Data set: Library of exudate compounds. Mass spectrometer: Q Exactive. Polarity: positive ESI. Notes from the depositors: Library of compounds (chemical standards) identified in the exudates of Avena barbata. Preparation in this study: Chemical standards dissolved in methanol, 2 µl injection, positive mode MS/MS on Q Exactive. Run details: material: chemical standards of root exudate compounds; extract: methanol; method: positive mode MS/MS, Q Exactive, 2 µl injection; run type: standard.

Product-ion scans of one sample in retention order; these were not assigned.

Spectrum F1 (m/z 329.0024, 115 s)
250.988 , 100 | 79.022 , 51 | 98.985 , 50 | 287.126 , 25 | 174.993 , 19 | 176.990 , 9 | 241.988 , 9 | 223.978 , 9 | 252.998 , 7 | 288.129 , 7 | 301.992 , 4 | 329.005 , 2

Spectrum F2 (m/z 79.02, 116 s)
79.022 , 100 | 63.999 , 63 | 61.012 , 21 | 62.020 , 5 | 62.991 , 2

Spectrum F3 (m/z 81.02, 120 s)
81.018 , 100 | 65.995 , 61 | 63.007 , 21 | 63.999 , 7 | 65.002 , 6 | 64.998 , 5 | 64.015 , 5 | 62.015 , 4 | 64.987 , 2 | 62.011 , 2 | 61.012 , 1

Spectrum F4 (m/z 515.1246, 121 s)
250.989 , 100 | 247.134 , 79 | 229.123 , 31 | 201.128 , 18 | 187.112 , 15 | 265.144 , 8 | 223.977 , 7 | 248.137 , 7 | 205.123 , 6 | 241.988 , 5 | 219.139 , 5 | 173.133 , 4 | 135.081 , 4 | 163.076 , 3 | 149.096 , 3 | 191.071 , 3 | 230.126 , 3 | 121.066 , 2 | 83.050 , 2 | 173.097 , 2 | 109.029 , 2 | 470.104 , 2

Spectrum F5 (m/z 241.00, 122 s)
213.993 , 100 | 232.004 , 68 | 223.978 , 50 | 223.097 , 26 | 97.029 , 11 | 181.086 , 10 | 205.087 , 8 | 103.076 , 3

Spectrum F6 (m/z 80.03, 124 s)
63.999 , 100 | 61.012 , 30 | 62.020 , 7 | 65.994 , 5 | 62.991 , 4 | 65.002 , 2 | 63.008 , 2 | 64.998 , 2 | 62.015 , 1

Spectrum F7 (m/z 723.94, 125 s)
473.959 , 100 | 696.928 , 98 | 464.959 , 86 | 687.929 , 45 | 697.928 , 13 | 465.955 , 10 | 474.957 , 5 | 446.948 , 5 | 669.915 , 4 | 688.925 , 4 | 678.924 , 3 | 455.955 , 2 | 241.988 , 2 | 250.988 , 1

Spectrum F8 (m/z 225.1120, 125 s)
165.092 , 100 | 207.102 , 42 | 179.107 , 12 | 123.045 , 11 | 225.113 , 11 | 119.086 , 10 | 189.092 , 9 | 166.095 , 8 | 161.096 , 8 | 180.175 , 7 | 147.081 , 7 | 163.112 , 4 | 105.071 , 4 | 183.102 , 3 | 163.149 , 3 | 208.105 , 3 | 137.097 , 3 | 81.071 , 3 | 133.102 , 2 | 83.050 , 1 | 121.102 , 1 | 181.160 , 1

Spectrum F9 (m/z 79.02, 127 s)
79.022 , 100 | 63.999 , 67 | 61.012 , 20 | 62.020 , 5 | 62.991 , 2

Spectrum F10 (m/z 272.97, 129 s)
272.971 , 100 | 213.969 , 13 | 231.979 , 4 | 181.087 , 3 | 195.136 , 3 | 109.905 , 3 | 63.048 , 3

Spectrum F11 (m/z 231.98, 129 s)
213.969 , 100 | 213.128 , 20 | 231.980 , 10 | 195.118 , 6 | 214.131 , 6 | 214.973 , 5 | 212.974 , 4 | 69.033 , 3 | 185.133 , 3 | 133.102 , 2 | 196.121 , 2 | 145.102 , 2 | 129.055 , 2 | 119.086 , 1 | 171.117 , 1

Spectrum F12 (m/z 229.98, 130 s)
211.971 , 100 | 201.128 , 10 | 229.982 , 9 | 213.128 , 9 | 212.975 , 5 | 187.112 , 4 | 173.133 , 4 | 202.132 , 4 | 212.165 , 3 | 109.029 , 3 | 173.097 , 2 | 69.035 , 2 | 195.117 , 2 | 185.133 , 2 | 211.113 , 1 | 145.101 , 1

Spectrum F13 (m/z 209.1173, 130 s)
209.118 , 100 | 149.097 , 75 | 131.086 , 70 | 191.107 , 46 | 121.065 , 25 | 163.112 , 24 | 145.102 , 22 | 121.102 , 16 | 107.086 , 16 | 71.050 , 15 | 153.055 , 13 | 79.055 , 7 | 93.071 , 7 | 167.107 , 7 | 105.071 , 7 | 165.092 , 7 | 69.071 , 6 | 132.090 , 5 | 135.081 , 5 | 167.071 , 5 | 119.086 , 4 | 107.050 , 4

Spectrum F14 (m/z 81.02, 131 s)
81.018 , 100 | 65.995 , 61 | 63.007 , 21 | 63.999 , 7 | 65.002 , 6 | 64.015 , 5 | 64.998 , 5 | 62.015 , 4 | 64.987 , 2 | 62.011 , 2

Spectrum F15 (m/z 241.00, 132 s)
213.993 , 100 | 232.004 , 63 | 223.978 , 48 | 223.097 , 10 | 181.087 , 6 | 121.065 , 6 | 212.955 , 5 | 196.966 , 5 | 209.061 , 4

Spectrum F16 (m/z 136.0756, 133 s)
136.076 , 100 | 91.055 , 78 | 119.050 , 55 | 109.066 , 10 | 81.071 , 5 | 92.058 , 4 | 73.066 , 4 | 118.066 , 2 | 107.050 , 2 | 120.053 , 2 | 79.055 , 2 | 107.086 , 2 | 67.055 , 1 | 122.038 , 1 | 59.050 , 1 | 94.042 , 1 | 120.045 , 1 | 121.029 , 1 | 89.103 , 1 | 75.087 , 1

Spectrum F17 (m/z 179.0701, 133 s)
137.060 , 100 | 147.044 , 16 | 119.050 , 16 | 138.063 , 5 | 88.022 , 4 | 151.076 , 3 | 119.086 , 2 | 91.055 , 1 | 73.029 , 1 | 148.049 , 1

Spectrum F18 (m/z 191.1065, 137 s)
131.086 , 100 | 191.107 , 61 | 145.102 , 38 | 149.096 , 7 | 173.097 , 7 | 163.112 , 6 | 132.089 , 6 | 147.081 , 3 | 149.024 , 3 | 105.070 , 3 | 93.071 , 2 | 59.050 , 2 | 135.080 , 2 | 119.086 , 1 | 83.050 , 1 | 121.102 , 1 | 91.055 , 1 | 117.070 , 1 | 107.086 , 1 | 146.105 , 1 | 149.060 , 1

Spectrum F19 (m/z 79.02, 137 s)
79.022 , 100 | 63.999 , 62 | 61.012 , 19 | 62.020 , 5 | 62.991 , 2

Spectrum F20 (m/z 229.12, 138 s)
211.971 , 100 | 229.123 , 21 | 201.128 , 11 | 173.133 , 4 | 187.112 , 4 | 109.029 , 3 | 215.056 , 2 | 173.097 , 2 | 183.029 , 2 | 83.086 , 2 | 211.113 , 2 | 69.034 , 1

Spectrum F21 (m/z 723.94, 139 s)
473.959 , 100 | 464.959 , 55 | 696.931 , 18 | 465.954 , 8 | 446.949 , 5 | 687.922 , 2 | 241.988 , 2 | 464.897 , 2 | 474.958 , 2 | 223.978 , 1 | 318.083 , 1 | 626.306 , 1 | 250.988 , 1 | 455.957 , 1 | 224.826 , 1

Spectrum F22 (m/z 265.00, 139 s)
241.988 , 100 | 223.977 , 58 | 256.004 , 35 | 247.133 , 20 | 229.123 , 14 | 201.128 , 11 | 187.112 , 10 | 163.076 , 5 | 205.122 , 4 | 219.139 , 4 | 135.081 , 3 | 173.133 , 3 | 191.070 , 2 | 149.097 , 2 | 196.966 , 2 | 237.993 , 2 | 251.985 , 2 | 121.065 , 2 | 83.050 , 2 | 211.113 , 1 | 248.137 , 1 | 109.029 , 1

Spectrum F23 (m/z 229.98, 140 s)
211.971 , 100 | 201.128 , 11 | 229.982 , 9 | 173.133 , 5 | 187.112 , 5 | 212.975 , 4 | 129.055 , 3 | 109.029 , 3 | 212.165 , 3 | 213.128 , 3 | 202.131 , 2 | 183.030 , 2 | 173.097 , 2 | 211.113 , 2 | 147.066 , 2 | 69.035 , 2 | 184.098 , 1 | 83.087 , 1 | 215.056 , 1 | 188.116 , 1 | 111.045 , 1

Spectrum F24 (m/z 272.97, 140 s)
272.971 , 100 | 237.113 , 20 | 223.098 , 8 | 195.102 , 7 | 213.970 , 6 | 181.087 , 5 | 255.124 , 4 | 212.893 , 4 | 113.971 , 4 | 96.119 , 3 | 108.976 , 3

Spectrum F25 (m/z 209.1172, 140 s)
209.118 , 100 | 131.086 , 79 | 149.097 , 66 | 191.107 , 48 | 163.112 , 27 | 121.065 , 26 | 145.102 , 26 | 107.086 , 17 | 71.050 , 15 | 121.102 , 13 | 153.055 , 11 | 93.071 , 9 | 79.055 , 7 | 105.071 , 6 | 167.108 , 5 | 69.071 , 5 | 167.071 , 5 | 165.092 , 4 | 135.117 , 4 | 132.090 , 4 | 107.050 , 4 | 119.086 , 4

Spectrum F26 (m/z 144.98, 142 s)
121.967 , 100 | 62.930 , 11 | 103.956 , 6 | 144.983 , 5 | 122.971 , 2 | 80.941 , 1 | 117.071 , 1 | 105.070 , 1

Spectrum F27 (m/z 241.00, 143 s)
213.993 , 100 | 232.004 , 66 | 223.978 , 52 | 181.086 , 8 | 223.097 , 7 | 209.061 , 5 | 196.967 , 2

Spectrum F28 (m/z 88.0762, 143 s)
88.077 , 100 | 70.066 , 26 | 72.045 , 15 | 71.070 , 1

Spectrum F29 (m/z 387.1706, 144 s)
387.172 , 100 | 267.114 , 12 | 121.065 , 5 | 268.117 , 1

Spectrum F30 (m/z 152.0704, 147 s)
107.050 , 100 | 152.071 , 37 | 134.060 , 10 | 108.053 , 4 | 59.074 , 3 | 58.066 , 2 | 89.061 , 2

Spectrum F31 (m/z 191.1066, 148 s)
131.086 , 100 | 191.107 , 57 | 145.102 , 36 | 149.096 , 7 | 173.097 , 6 | 132.089 , 6 | 163.112 , 5 | 149.024 , 4 | 105.071 , 3 | 147.081 , 3 | 91.055 , 2 | 59.050 , 2 | 146.105 , 2 | 149.060 , 2 | 62.061 , 2 | 93.071 , 2 | 119.086 , 1 | 129.071 , 1

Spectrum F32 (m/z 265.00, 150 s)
241.988 , 100 | 223.978 , 60 | 256.004 , 37 | 247.134 , 9 | 229.123 , 7 | 201.128 , 4 | 187.113 , 4 | 237.993 , 2 | 196.966 , 2 | 163.076 , 2 | 251.984 , 2 | 205.123 , 1 | 83.050 , 1 | 219.139 , 1 | 173.133 , 1 | 214.978 , 1 | 191.071 , 1

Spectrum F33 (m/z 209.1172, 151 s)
209.118 , 100 | 131.086 , 80 | 149.097 , 65 | 191.107 , 47 | 145.102 , 28 | 163.112 , 28 | 121.065 , 24 | 71.050 , 16 | 107.086 , 15 | 121.102 , 14 | 153.055 , 12 | 93.071 , 8 | 79.055 , 8 | 69.071 , 7 | 105.071 , 7 | 167.107 , 6 | 132.089 , 5 | 150.100 , 5 | 167.071 , 4 | 165.091 , 4 | 107.050 , 4 | 192.111 , 4

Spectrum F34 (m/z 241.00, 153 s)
213.993 , 100 | 232.004 , 70 | 223.978 , 52 | 209.061 , 8 | 223.097 , 6 | 181.087 , 6

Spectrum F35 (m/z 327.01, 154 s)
98.985 , 100 | 174.993 , 56 | 251.001 , 22 | 327.009 , 3 | 88.077 , 1

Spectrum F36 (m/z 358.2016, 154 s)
191.107 , 100 | 358.203 , 37 | 161.097 , 14 | 192.111 , 8 | 135.081 , 4 | 149.026 , 1 | 173.096 , 1

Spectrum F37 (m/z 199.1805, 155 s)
74.097 , 100 | 199.181 , 100 | 100.076 , 32 | 111.117 , 15 | 69.071 , 10 | 182.155 , 8 | 83.086 , 6 | 175.986 , 5 | 157.139 , 3 | 117.103 , 2 | 75.101 , 1 | 114.925 , 1 | 100.977 , 1 | 72.045 , 1

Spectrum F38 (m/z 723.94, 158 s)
473.959 , 100 | 464.958 , 65 | 696.929 , 27 | 465.953 , 13 | 687.924 , 4 | 474.954 , 4 | 500.176 , 3 | 429.337 , 3 | 714.778 , 3 | 428.693 , 3 | 167.138 , 2 | 129.922 , 2

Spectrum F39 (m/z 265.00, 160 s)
241.988 , 100 | 223.978 , 48 | 256.004 , 35 | 247.134 , 4 | 229.123 , 4 | 201.128 , 3 | 237.993 , 2 | 187.113 , 2 | 196.967 , 2 | 251.984 , 1 | 214.978 , 1 | 163.076 , 1

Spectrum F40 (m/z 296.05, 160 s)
184.020 , 100 | 240.082 , 69 | 250.989 , 42 | 88.076 , 19 | 269.036 , 18 | 216.836 , 5 | 87.045 , 5 | 172.950 , 5 | 124.033 , 5 | 75.919 , 4 | 129.045 , 4

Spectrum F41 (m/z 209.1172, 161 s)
209.118 , 100 | 131.086 , 89 | 149.097 , 67 | 191.107 , 53 | 145.102 , 29 | 163.112 , 29 | 121.065 , 23 | 71.050 , 17 | 107.086 , 17 | 121.102 , 13 | 153.055 , 12 | 93.071 , 10 | 79.055 , 8 | 105.071 , 8 | 69.071 , 7 | 165.091 , 5 | 167.107 , 5 | 147.081 , 4 | 173.097 , 4 | 132.090 , 4 | 107.050 , 4 | 119.086 , 4

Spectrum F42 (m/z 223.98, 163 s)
149.024 , 100 | 177.055 , 43 | 207.102 , 29 | 179.107 , 26 | 181.087 , 12 | 150.027 , 10 | 161.097 , 10 | 223.978 , 9 | 165.093 , 7 | 163.076 , 7 | 103.076 , 7 | 151.076 , 7 | 177.092 , 6 | 53.935 , 5

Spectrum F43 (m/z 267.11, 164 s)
267.114 , 100 | 250.989 , 39 | 98.985 , 6 | 241.988 , 5 | 173.071 , 5 | 223.978 , 3 | 249.110 , 1 | 248.135 , 1 | 230.127 , 1 | 155.046 , 1 | 188.115 , 1

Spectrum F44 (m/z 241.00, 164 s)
213.993 , 100 | 232.004 , 68 | 223.978 , 50 | 209.060 , 13 | 181.087 , 12 | 223.097 , 11 | 163.077 , 3 | 103.076 , 3 | 196.967 , 2 | 135.041 , 2

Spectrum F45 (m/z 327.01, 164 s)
98.985 , 100 | 174.993 , 55 | 251.001 , 24 | 327.009 , 4 | 173.123 , 3 | 116.995 , 1 | 287.126 , 1 | 129.133 , 1

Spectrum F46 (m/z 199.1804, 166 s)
74.097 , 100 | 199.181 , 88 | 100.077 , 32 | 111.118 , 13 | 69.071 , 8 | 157.139 , 7 | 175.986 , 3 | 117.103 , 3 | 72.045 , 2 | 83.087 , 2 | 75.101 , 2 | 182.154 , 2 | 185.046 , 2 | 140.113 , 2 | 123.117 , 1 | 60.000 , 1 | 66.082 , 1

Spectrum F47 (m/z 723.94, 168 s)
473.960 , 100 | 464.960 , 58 | 696.929 , 26 | 465.952 , 12 | 687.929 , 5 | 473.894 , 4 | 241.988 , 3 | 474.953 , 2 | 329.940 , 2 | 446.951 , 2 | 200.151 , 2 | 67.983 , 2

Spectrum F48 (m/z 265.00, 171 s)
241.988 , 100 | 223.978 , 49 | 256.004 , 32 | 247.133 , 4 | 237.993 , 2 | 229.123 , 2 | 196.966 , 2 | 201.128 , 2 | 187.113 , 2 | 214.978 , 2 | 251.984 , 1 | 100.077 , 1

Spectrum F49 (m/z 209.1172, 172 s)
209.118 , 100 | 131.086 , 99 | 149.097 , 77 | 191.107 , 57 | 145.102 , 34 | 163.112 , 33 | 121.065 , 27 | 107.086 , 21 | 121.102 , 16 | 71.050 , 16 | 153.055 , 11 | 93.071 , 11 | 105.070 , 9 | 69.071 , 8 | 79.055 , 8 | 167.107 , 6 | 132.089 , 6 | 165.092 , 5 | 91.055 , 5 | 119.086 , 5 | 125.060 , 5 | 150.100 , 5

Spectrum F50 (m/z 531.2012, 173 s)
141.114 , 100 | 391.095 , 55 | 531.201 , 24 | 392.095 , 4 | 142.117 , 3 | 112.088 , 3 | 461.146 , 2 | 85.077 , 1

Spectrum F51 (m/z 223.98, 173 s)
149.024 , 100 | 177.056 , 50 | 163.076 , 30 | 207.102 , 28 | 179.107 , 26 | 165.091 , 25 | 205.087 , 9 | 223.979 , 8 | 181.086 , 7 | 150.027 , 7 | 177.091 , 7 | 119.086 , 7 | 196.966 , 7 | 133.101 , 6 | 130.839 , 6 | 105.912 , 5 | 115.836 , 5

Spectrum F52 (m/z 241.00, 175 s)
213.993 , 100 | 232.004 , 62 | 223.977 , 39 | 163.076 , 15 | 223.097 , 13 | 209.060 , 12 | 205.087 , 11 | 181.087 , 11 | 119.050 , 4 | 214.014 , 3 | 195.123 , 3 | 145.066 , 2

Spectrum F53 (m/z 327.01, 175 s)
98.985 , 100 | 174.993 , 54 | 251.001 , 19 | 173.123 , 4 | 327.010 , 2 | 116.995 , 1 | 287.126 , 1

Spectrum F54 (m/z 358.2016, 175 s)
191.107 , 100 | 358.202 , 41 | 161.097 , 11 | 192.111 , 5 | 135.081 , 5 | 173.096 , 3 | 281.154 , 1

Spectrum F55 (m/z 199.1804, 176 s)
74.097 , 100 | 199.181 , 85 | 100.076 , 38 | 111.118 , 14 | 69.071 , 13 | 157.139 , 10 | 182.155 , 6 | 175.985 , 3 | 83.086 , 2 | 75.101 , 2 | 72.045 , 2 | 139.076 , 2 | 126.092 , 1 | 81.071 , 1 | 181.215 , 1 | 119.088 , 1 | 125.935 , 1

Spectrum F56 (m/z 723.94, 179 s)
473.959 , 100 | 464.959 , 64 | 696.930 , 23 | 465.954 , 11 | 687.919 , 4 | 473.894 , 4 | 446.949 , 4 | 212.866 , 3 | 223.978 , 3 | 720.947 , 3 | 530.833 , 3 | 498.739 , 3 | 154.810 , 2 | 59.991 , 2 | 122.925 , 2 | 85.031 , 2 | 53.899 , 2 | 68.919 , 2

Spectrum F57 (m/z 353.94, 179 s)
330.921 , 100 | 336.212 , 48 | 103.076 , 19 | 318.201 , 18 | 353.937 , 18 | 273.205 , 17 | 274.212 , 15 | 321.920 , 10 | 308.216 , 10 | 292.221 , 7 | 299.184 , 7 | 300.191 , 6 | 244.179 , 5 | 246.195 , 4 | 312.913 , 4 | 245.185 , 3 | 190.086 , 3 | 331.919 , 3 | 317.194 , 3 | 272.199 , 2 | 247.200 , 2

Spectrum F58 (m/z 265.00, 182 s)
241.988 , 100 | 223.978 , 55 | 256.004 , 34 | 247.133 , 2 | 237.993 , 2 | 196.967 , 2 | 229.123 , 2 | 251.984 , 1 | 214.978 , 1 | 201.128 , 1 | 242.991 , 1

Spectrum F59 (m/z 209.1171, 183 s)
209.118 , 100 | 149.097 , 96 | 131.086 , 93 | 191.107 , 60 | 163.112 , 31 | 121.065 , 26 | 145.102 , 25 | 121.102 , 16 | 71.050 , 15 | 107.086 , 15 | 167.107 , 11 | 153.055 , 9 | 167.071 , 9 | 93.071 , 5 | 79.055 , 4 | 105.071 , 4 | 69.071 , 4 | 107.050 , 4 | 147.081 , 4 | 135.081 , 4 | 173.097 , 3 | 151.076 , 3

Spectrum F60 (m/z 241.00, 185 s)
213.993 , 100 | 232.004 , 69 | 223.978 , 51 | 163.076 , 11 | 205.087 , 10 | 181.087 , 10 | 223.098 , 10 | 209.061 , 8 | 119.050 , 5 | 121.066 , 3 | 195.125 , 3 | 89.061 , 3 | 59.050 , 3 | 103.076 , 3 | 207.165 , 2

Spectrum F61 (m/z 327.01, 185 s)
98.985 , 100 | 174.993 , 47 | 251.001 , 21 | 327.008 , 3 | 173.123 , 1

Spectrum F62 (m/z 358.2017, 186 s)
191.107 , 100 | 358.202 , 36 | 161.097 , 12 | 192.111 , 6 | 282.128 , 2 | 173.097 , 1 | 91.055 , 1 | 135.081 , 1 | 149.023 , 1

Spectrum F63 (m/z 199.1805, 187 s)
74.097 , 100 | 199.181 , 90 | 100.077 , 35 | 111.118 , 13 | 69.071 , 12 | 157.139 , 8 | 182.154 , 6 | 175.986 , 3 | 75.101 , 2 | 83.087 , 2 | 71.050 , 2 | 117.103 , 2 | 72.045 , 2 | 163.149 , 1 | 139.076 , 1 | 181.140 , 1 | 67.957 , 1
